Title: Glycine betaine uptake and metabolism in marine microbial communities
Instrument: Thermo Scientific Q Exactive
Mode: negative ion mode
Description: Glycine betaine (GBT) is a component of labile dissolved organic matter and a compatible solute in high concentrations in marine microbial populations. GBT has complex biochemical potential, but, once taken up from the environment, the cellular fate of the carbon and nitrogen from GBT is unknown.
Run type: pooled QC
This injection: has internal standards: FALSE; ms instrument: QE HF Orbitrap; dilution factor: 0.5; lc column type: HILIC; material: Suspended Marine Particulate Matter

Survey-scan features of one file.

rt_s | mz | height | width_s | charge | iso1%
583 | 148.0507 | 3.4e5 | 6 | - | -
584 | 92.0242 | 2.4e5 | 15 | - | -
584 | 101.0233 | 1.1e5 | 9 | - | -
585 | 124.0506 | 1.9e5 | 12 | - | -
585 | 95.0240 | 1.4e5 | 12 | - | -
586 | 121.0509 | 5.5e5 | 5 | - | -
586 | 105.0447 | 5.5e5 | 9 | - | -
586 | 130.0400 | 5.1e5 | 9 | - | -
586 | 120.0557 | 4.8e5 | 6 | - | -
586 | 186.0780 | 4.2e5 | 5 | - | -
586 | 134.0350 | 3.8e5 | 11 | - | -
586 | 123.0554 | 3.7e5 | 6 | - | -
586 | 150.0664 | 3.7e5 | 12 | - | -
586 | 122.0349 | 3.5e5 | 8 | - | -
586 | 133.0510 | 3.4e5 | 11 | - | -
586 | 162.0666 | 3.4e5 | 5 | - | -
586 | 136.0506 | 3.3e5 | 13 | - | -
586 | 198.0780 | 3.3e5 | 6 | - | -
586 | 175.0619 | 3.1e5 | 6 | - | -
586 | 163.0618 | 2.9e5 | 18 | - | -
586 | 147.0668 | 2.9e5 | 7 | - | -
586 | 159.0668 | 2.8e5 | 13 | - | -
586 | 146.0715 | 2.7e5 | 8 | - | -
586 | 144.0558 | 2.5e5 | 6 | - | -
586 | 177.0774 | 2.3e5 | 8 | - | -
586 | 173.0461 | 1.8e5 | 6 | - | -
586 | 149.0460 | 1.7e5 | 7 | - | -
586 | 172.0622 | 1.7e5 | 5 | - | -
586 | 138.0663 | 1.7e5 | 10 | - | -
586 | 187.0618 | 1.7e5 | 6 | - | -
586 | 121.0396 | 1.5e5 | 6 | - | -
587 | 228.0038 | 1.2e5 | 6 | - | -
587 | 257.9394 | 1.1e5 | 9 | - | -
589 | 125.0346 | 8.9e4 | 9 | - | -
590 | 82.0286 | 3.0e5 | 16 | - | -
590 | 114.0186 | 1.3e5 | 7 | - | -
590 | 138.0188 | 1.2e5 | 6 | - | -
590 | 162.9593 | 9.4e4 | 13 | - | -
592 | 116.9334 | 1.8e5 | 28 | - | -
592 | 284.2678 | 7.3e4 | 9 | - | -
593 | 60.9794 | 4.0e5 | 9 | - | -
593 | 114.9352 | 3.3e5 | 56 | - | -
595 | 228.0041 | 2.0e5 | 17 | - | -
596 | 61.0359 | 3.6e5 | 42 | - | -
596 | 85.0283 | 1.6e5 | 19 | - | -
597 | 129.0183 | 2.9e5 | 14 | - | -
597 | 194.9053 | 9.9e4 | 11 | - | -
597 | 256.2364 | 8.9e4 | 7 | - | -
598 | 71.0127 | 4.2e5 | 14 | - | -
598 | 121.0506 | 1.9e5 | 4 | - | -
598 | 210.0591 | 1.9e5 | 33 | - | -
598 | 171.1383 | 1.4e5 | 22 | - | -
598 | 146.0238 | 1.1e5 | 36 | - | -
599 | 280.9057 | 2.1e5 | 36 | - | -
599 | 182.0314 | 1.4e5 | 6 | - | -
600 | 167.0203 | 4.7e5 | 11 | - | -
600 | 131.0355 | 3.3e5 | 5 | - | -
600 | 148.0507 | 3.3e5 | 8 | - | -
600 | 122.0346 | 2.1e5 | 5 | - | -
600 | 73.0283 | 2.0e5 | 44 | - | -
600 | 175.0618 | 1.5e5 | 7 | - | -
600 | 95.0240 | 1.4e5 | 14 | - | -
600 | 87.0076 | 1.3e5 | 10 | - | -
600 | 177.0775 | 1.1e5 | 8 | - | -
600 | 283.6374 | 7.9e4 | 14 | - | -
601 | 91.0290 | 4.6e5 | 7 | - | -
601 | 82.0399 | 2.9e5 | 10 | - | -
601 | 68.0130 | 2.7e5 | 8 | - | -
601 | 130.0400 | 2.5e5 | 7 | - | -
601 | 86.0236 | 2.2e5 | 32 | - | -
601 | 189.0774 | 1.4e5 | 8 | - | -
601 | 198.9556 | 1.3e5 | 19 | - | -
601 | 110.0348 | 1.3e5 | 25 | - | -
602 | 81.0446 | 2.2e5 | 10 | - | -
602 | 129.0911 | 1.1e5 | 8 | - | -
603 | 141.0004 | 1.0e5 | 32 | - | -
603 | 96.0080 | 8.5e4 | 5 | - | -
604 | 246.9300 | 2.1e5 | 37 | - | -
604 | 100.0393 | 1.0e5 | 6 | - | -
604 | 256.9467 | 1.8e5 | 38 | - | -
604 | 222.9147 | 1.4e5 | 7 | - | -
604 | 190.9744 | 1.4e5 | 25 | - | -
604 | 101.0233 | 8.1e4 | 12 | - | -
605 | 133.9841 | 1.1e5 | 25 | - | -
606 | 256.9111 | 1.0e5 | 7 | - | -
607 | 93.0334 | 2.5e5 | 38 | - | -
607 | 60.9788 | 2.1e5 | 15 | - | -
607 | 61.9981 | 2.0e5 | 9 | - | -
608 | 157.0511 | 3.2e5 | 14 | - | -
608 | 92.0494 | 2.0e5 | 40 | - | -
608 | 78.9176 | 1.2e5 | 23 | - | -
608 | 115.0390 | 1.1e5 | 35 | - | -
609 | 80.9156 | 2.1e5 | 56 | - | -
609 | 84.0079 | 1.9e5 | 127 | - | -
609 | 88.0028 | 1.5e5 | 42 | - | -
611 | 237.1244 | 1.7e5 | 91 | - | -
611 | 117.0183 | 1.1e5 | 17 | - | -
612 | 60.9565 | 3.3e5 | 18 | - | -
613 | 123.9010 | 4.4e5 | 44 | - | -
613 | 61.0168 | 3.9e5 | 6 | - | -
